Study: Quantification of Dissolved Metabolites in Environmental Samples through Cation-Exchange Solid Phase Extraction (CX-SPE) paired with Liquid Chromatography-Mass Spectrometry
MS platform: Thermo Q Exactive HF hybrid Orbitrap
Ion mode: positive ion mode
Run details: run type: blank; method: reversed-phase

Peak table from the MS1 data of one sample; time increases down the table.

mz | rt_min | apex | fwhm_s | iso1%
235.154 | 4.11 | 1.1e5 | 6 | -
124.544 | 4.11 | 1.0e5 | 3 | -
229.969 | 4.12 | 1.1e5 | 7 | -
177.010 | 4.13 | 1.2e5 | 4 | -
155.993 | 4.14 | 9.6e4 | 5 | -
257.136 | 4.14 | 2.1e5 | 6 | -
92.523 | 4.14 | 9.7e4 | 27 | -
476.307 | 4.15 | 4.1e5 | 3 | 29
143.485 | 4.16 | 1.3e5 | 14 | -
481.263 | 4.16 | 1.3e5 | 5 | -
142.596 | 4.16 | 1.3e5 | 30 | -
386.239 | 4.16 | 1.2e5 | 3 | -
152.036 | 4.16 | 1.2e5 | 24 | -
116.002 | 4.16 | 4.3e5 | 304 | -
222.536 | 4.16 | 2.6e5 | 4 | -
165.985 | 4.16 | 2.4e5 | 5 | -
110.522 | 4.16 | 2.3e5 | 2 | -
155.994 | 4.16 | 1.2e5 | 2 | -
124.042 | 4.16 | 1.1e5 | 7 | -
171.984 | 4.16 | 9.6e4 | 11 | -
188.564 | 4.17 | 2.0e5 | 1 | -
143.011 | 4.17 | 1.3e5 | 2 | -
99.532 | 4.18 | 2.2e5 | 7 | -
209.008 | 4.19 | 1.9e5 | 15 | -
490.286 | 4.21 | 2.0e5 | 2 | -
238.974 | 4.21 | 9.8e4 | 2 | -
121.966 | 4.22 | 2.3e5 | 3 | -
130.123 | 4.23 | 1.7e5 | 3 | -
217.982 | 4.23 | 3.1e5 | 18 | -
453.117 | 4.23 | 2.9e5 | 2 | -
110.522 | 4.23 | 2.5e5 | 3 | -
224.977 | 4.23 | 1.0e5 | 21 | -
390.038 | 4.23 | 1.0e5 | 4 | -
382.150 | 4.24 | 2.6e5 | 2 | -
252.080 | 4.24 | 2.5e5 | 2 | -
231.567 | 4.24 | 1.9e5 | 2 | -
245.086 | 4.24 | 1.3e5 | 2 | -
254.946 | 4.24 | 1.1e5 | 26 | -
282.557 | 4.24 | 1.0e5 | 1 | -
188.564 | 4.24 | 3.1e5 | 8 | -
219.048 | 4.24 | 1.8e5 | 30 | -
268.560 | 4.24 | 1.1e5 | 2 | -
124.041 | 4.25 | 1.3e5 | 6 | -
153.055 | 4.25 | 2.9e5 | 4 | -
110.522 | 4.25 | 2.7e5 | 2 | -
173.995 | 4.25 | 1.1e5 | 11 | -
197.500 | 4.26 | 1.3e5 | 18 | -
284.972 | 4.26 | 2.5e5 | 21 | -
425.962 | 4.26 | 1.6e5 | 3 | -
259.033 | 4.26 | 1.0e5 | 33 | -
406.936 | 4.26 | 9.6e4 | 30 | -
173.022 | 4.27 | 1.1e5 | 7 | -
177.011 | 4.27 | 1.1e5 | 7 | -
232.977 | 4.27 | 1.0e5 | 4 | -
255.081 | 4.28 | 3.7e5 | 2 | -
222.538 | 4.28 | 2.4e5 | 4 | -
209.008 | 4.28 | 1.8e5 | 2 | -
165.985 | 4.28 | 1.7e5 | 5 | -
173.995 | 4.28 | 1.1e5 | 8 | -
251.934 | 4.28 | 1.0e5 | 6 | -
167.107 | 4.29 | 1.3e5 | 3 | -
334.909 | 4.29 | 1.2e5 | 4 | -
152.017 | 4.29 | 9.5e4 | 14 | -
155.993 | 4.30 | 1.2e5 | 6 | -
124.041 | 4.30 | 1.1e5 | 5 | -
296.108 | 4.30 | 1.0e5 | 3 | -
158.521 | 4.31 | 1.3e5 | 30 | -
222.537 | 4.31 | 2.8e5 | 7 | -
105.954 | 4.32 | 4.3e5 | 4 | -
145.979 | 4.32 | 2.0e5 | 4 | -
254.938 | 4.32 | 1.1e5 | 3 | -
147.977 | 4.32 | 9.8e4 | 3 | -
189.980 | 4.32 | 1.5e5 | 3 | -
128.107 | 4.32 | 1.0e5 | 5 | -
172.032 | 4.33 | 2.4e5 | 17 | -
355.474 | 4.33 | 1.1e5 | 10 | -
98.097 | 4.33 | 9.7e4 | 14 | -
177.010 | 4.33 | 1.0e5 | 6 | -
148.034 | 4.33 | 9.4e4 | 13 | -
317.194 | 4.34 | 1.3e5 | 5 | -
189.060 | 4.34 | 1.0e5 | 3 | -
110.522 | 4.35 | 2.3e5 | 4 | -
207.088 | 4.36 | 2.1e5 | 2 | -
206.082 | 4.36 | 1.4e5 | 5 | -
490.921 | 4.37 | 1.0e5 | 21 | -
91.055 | 4.38 | 1.0e5 | 10 | -
110.522 | 4.38 | 2.9e5 | 2 | -
152.998 | 4.39 | 3.6e5 | 29 | -
141.051 | 4.39 | 1.9e5 | 167 | -
151.092 | 4.39 | 1.7e5 | 5 | -
187.030 | 4.39 | 1.0e5 | 45 | -
142.034 | 4.39 | 1.1e5 | 2 | -
110.522 | 4.41 | 2.2e5 | 2 | -
124.041 | 4.41 | 1.2e5 | 7 | -
229.969 | 4.41 | 1.2e5 | 7 | -
232.481 | 4.41 | 1.1e5 | 6 | -
188.564 | 4.42 | 3.0e5 | 15 | -
165.985 | 4.42 | 1.9e5 | 6 | -
143.011 | 4.42 | 1.2e5 | 8 | -
156.987 | 4.42 | 1.1e5 | 6 | -
